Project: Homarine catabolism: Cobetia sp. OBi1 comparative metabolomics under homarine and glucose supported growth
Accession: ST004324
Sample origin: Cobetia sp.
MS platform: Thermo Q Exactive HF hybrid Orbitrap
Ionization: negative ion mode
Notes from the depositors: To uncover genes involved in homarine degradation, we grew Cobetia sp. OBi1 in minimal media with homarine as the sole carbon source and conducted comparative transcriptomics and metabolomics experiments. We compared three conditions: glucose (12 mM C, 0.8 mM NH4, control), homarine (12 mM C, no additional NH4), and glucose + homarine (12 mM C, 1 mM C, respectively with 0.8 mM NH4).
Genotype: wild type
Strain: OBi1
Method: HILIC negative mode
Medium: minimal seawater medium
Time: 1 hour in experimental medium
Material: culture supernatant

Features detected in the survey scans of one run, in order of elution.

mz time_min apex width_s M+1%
231.124 1.84 1.3e5 9 -
191.071 1.85 1.8e5 12 -
151.076 1.85 1.0e5 14 -
97.040 1.85 8.8e4 7 -
372.973 1.87 4.6e5 9 -
336.328 1.87 3.7e5 131 -
152.035 1.87 3.7e5 12 -
139.022 1.87 3.6e5 7 -
170.028 1.87 2.4e5 8 -
228.161 1.87 2.1e5 6 -
199.061 1.87 1.8e5 8 -
220.989 1.87 1.6e5 8 -
269.083 1.87 1.5e5 8 -
300.182 1.87 1.2e5 7 -
107.049 1.87 1.1e5 20 -
169.123 1.87 1.1e5 6 -
134.060 1.88 4.4e5 6 -
715.144 1.88 3.5e5 6 -
216.010 1.88 1.7e5 7 -
437.107 1.88 1.3e5 9 -
388.051 1.88 1.2e5 4 -
87.019 1.88 7.1e4 35 -
399.022 1.90 4.5e5 5 -
155.988 1.90 2.9e5 7 -
298.933 1.90 2.5e5 3 -
300.171 1.90 2.2e5 11 -
195.102 1.90 1.9e5 6 -
139.076 1.90 1.0e5 22 -
212.017 1.90 9.1e4 13 -
79.956 1.91 2.0e5 7 -
129.055 1.91 2.0e5 11 -
179.035 1.91 1.2e5 7 -
421.004 1.93 2.4e5 8 -
296.143 1.93 2.1e5 10 -
168.050 1.93 8.9e4 14 -
234.023 1.95 2.5e5 7 -
189.113 1.95 1.6e5 6 -
222.056 1.95 1.1e5 6 -
172.991 1.96 3.8e5 8 -
130.040 1.96 3.4e5 3 -
163.062 1.96 3.2e5 5 -
148.051 1.96 3.2e5 4 -
110.035 1.96 3.0e5 4 -
193.018 1.96 2.9e5 6 -
124.051 1.96 2.3e5 13 -
107.024 1.96 2.2e5 6 -
95.024 1.96 1.7e5 12 -
224.035 1.96 1.6e5 11 -
450.951 1.96 1.1e5 5 -
227.093 1.96 9.0e4 18 -
227.604 1.96 8.5e4 4 -
67.029 1.96 8.2e4 8 -
63.961 1.96 7.1e4 10 -
187.097 1.98 3.4e5 13 -
239.002 1.98 3.0e5 6 -
229.018 1.98 1.5e5 8 -
139.937 1.98 1.1e5 25 -
71.013 1.98 8.9e4 27 -
241.218 1.98 8.5e4 14 -
141.091 1.99 1.5e5 19 -
304.066 1.99 1.3e5 6 -
120.045 1.99 1.1e5 6 -
292.192 1.99 8.5e4 6 -
204.030 2.01 1.2e5 6 -
182.021 2.01 1.0e5 7 -
114.935 2.01 8.6e4 9 -
358.958 2.02 2.4e5 10 -
185.990 2.02 2.3e5 6 -
146.024 2.02 1.9e5 16 -
164.035 2.02 1.7e5 10 -
443.060 2.02 1.1e5 4 -
212.874 2.02 1.1e5 30 -
181.087 2.02 6.6e4 14 -
214.145 2.04 4.5e5 5 -
163.040 2.04 3.9e5 5 -
125.060 2.04 1.9e5 17 -
100.076 2.04 1.5e5 8 -
211.281 2.04 1.0e5 20 -
88.039 2.04 8.7e4 8 -
112.039 2.04 7.9e4 46 -
269.250 2.04 6.8e4 5 -
92.050 2.05 3.4e5 20 -
224.015 2.05 1.3e5 5 -
233.013 2.05 1.3e5 6 -
198.056 2.05 8.6e4 9 -
100.003 2.05 6.9e4 15 -
123.479 2.05 6.7e4 29 -
187.061 2.07 3.8e5 7 -
227.604 2.07 1.0e5 4 -
297.135 2.07 6.0e4 6 -
173.082 2.08 4.0e5 12 -
84.008 2.08 2.1e5 96 -
436.935 2.08 1.4e5 10 -
195.082 2.08 1.3e5 6 -
117.018 2.08 1.2e5 43 -
337.332 2.08 1.1e5 22 -
61.027 2.08 7.4e4 9 -
283.630 2.08 6.6e4 5 -
65.013 2.10 4.3e5 5 -
92.024 2.10 4.2e5 5 -
